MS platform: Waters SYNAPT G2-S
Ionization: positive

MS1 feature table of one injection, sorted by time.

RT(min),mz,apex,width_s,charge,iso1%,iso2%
6.83,529.3038,2.1e3,21,-,-,-
6.89,623.3579,3.6e3,21,-,-,-
6.89,667.3848,2.5e3,12,-,-,-
6.89,265.1402,2.4e3,22,-,-,-
6.89,367.1972,1.7e3,17,-,-,-
6.89,834.5924,1.0e3,50,-,-,-
6.97,295.1502,3.4e3,12,-,-,-
6.97,558.3251,3.2e3,26,-,-,-
6.97,809.5906,2.1e3,43,-,-,-
6.97,748.3689,1.2e3,43,-,-,-
6.97,173.0784,9.7e2,58,-,-,-
6.97,833.5811,9.5e2,34,-,-,-
7.03,580.3388,2.7e3,29,-,-,-
7.03,506.3582,1.4e3,76,-,-,-
7.11,756.4766,4.4e3,12,-,-,-
7.11,345.2054,2.5e3,17,-,-,-
7.11,485.2706,2.2e3,16,-,-,-
7.11,813.6828,1.2e3,24,-,-,-
7.11,715.3690,1.1e3,26,-,-,-
7.17,631.8714,1.8e3,29,-,-,-
7.23,533.3272,3.6e3,16,-,-,-
7.23,412.7747,1.1e3,34,-,-,-
7.23,194.1176,1.0e3,53,-,-,-
7.32,579.3314,4.3e3,16,-,-,-
7.32,536.3064,3.7e3,17,-,-,-
7.32,462.6010,3.4e3,12,-,-,-
7.32,660.8903,3.2e3,42,-,-,-
7.32,561.3502,3.2e3,26,-,-,-
7.32,569.8636,2.8e3,26,-,-,-
7.32,470.2637,2.8e3,13,-,-,-
7.32,591.8773,2.7e3,17,-,-,-
7.32,447.9246,2.4e3,26,-,-,-
7.32,682.9063,2.3e3,26,-,-,-
7.32,277.1398,2.2e3,21,-,-,-
7.32,624.3592,1.6e3,33,-,-,-
7.38,117.9594,1.4e3,71,-,-,-
7.46,467.2698,4.9e3,42,-,-,-
7.46,437.9219,4.6e3,24,-,-,-
7.46,576.8700,4.5e3,29,-,-,-
7.46,590.3718,4.4e3,26,2,79,-
7.46,481.9442,3.6e3,42,-,-,-
7.46,598.8838,3.6e3,26,-,-,-
7.46,689.9164,3.5e3,29,-,-,-
7.46,502.3209,3.4e3,29,-,-,-
7.46,417.2447,3.4e3,26,-,-,-
7.46,679.4207,3.3e3,26,-,-,-
7.46,620.8989,3.0e3,14,-,-,-
7.46,631.3656,2.9e3,24,-,-,-
7.46,568.8582,2.8e3,26,-,-,-
7.46,261.1456,1.6e3,46,-,-,-
7.46,829.5013,1.3e3,58,-,-,-
7.46,581.3492,1.2e3,29,-,-,-
7.52,229.1422,4.9e3,21,-,-,-
7.52,591.3702,4.9e3,21,-,-,-
7.52,516.3042,4.8e3,25,-,-,-
7.52,543.3132,4.1e3,29,-,-,-
7.52,115.9643,3.1e3,218,-,-,-
7.52,373.2178,1.7e3,38,-,-,-
7.52,734.5655,1.3e3,79,-,-,-
7.60,271.1868,4.2e3,21,-,-,-
7.60,755.4577,1.3e3,29,-,-,-
7.72,527.3078,5.1e3,21,-,-,-
7.72,505.2943,5.0e3,26,-,-,-
7.72,535.9852,4.6e3,38,-,-,-
7.72,565.3356,4.5e3,29,-,-,-
7.72,496.6171,3.6e3,25,-,-,-
7.72,483.2818,3.6e3,17,-,-,-
7.81,461.2687,3.7e3,29,-,-,-
7.81,740.9488,3.5e3,26,2,99,-
7.87,455.2595,4.0e3,26,-,-,-
7.87,671.9290,3.3e3,21,-,-,-
7.95,649.9182,4.9e3,25,2,116,-
7.95,791.9804,4.8e3,25,-,-,-
7.95,100.9570,3.6e3,101,-,-,-
8.16,245.1537,4.6e3,26,-,-,-
9.97,762.8922,4.7e3,59,-,-,-
9.97,836.0427,4.5e3,30,-,-,-
9.97,839.3399,3.9e3,50,-,-,-
9.97,828.7732,3.3e3,34,-,-,-
10.04,827.0432,4.6e3,43,-,-,-
10.04,823.2977,4.3e3,38,-,-,-
10.12,773.9992,5.1e3,26,2,120,-
10.12,758.0855,4.9e3,26,-,-,-
10.12,788.9986,4.7e3,50,-,-,-
10.12,800.5289,4.7e3,33,2,66,-
10.12,768.5132,4.6e3,25,-,-,-
10.12,704.4588,4.2e3,25,-,-,-
10.18,742.4621,4.4e3,37,-,-,-
10.18,780.1048,4.4e3,96,-,-,-
10.18,845.3398,3.5e3,50,-,-,-
10.32,806.7177,5.1e3,30,-,-,-
10.32,810.9110,4.7e3,42,-,-,-
10.32,824.7796,4.5e3,33,-,-,-
10.32,799.0208,3.6e3,33,-,-,-
10.38,821.5131,5.0e3,29,-,-,-
10.38,832.5265,5.0e3,116,-,-,-
10.38,802.7679,4.9e3,17,-,-,-
10.38,797.7169,4.8e3,75,-,-,-
10.38,724.4731,4.8e3,112,-,-,-
10.38,760.8868,4.7e3,38,-,-,-
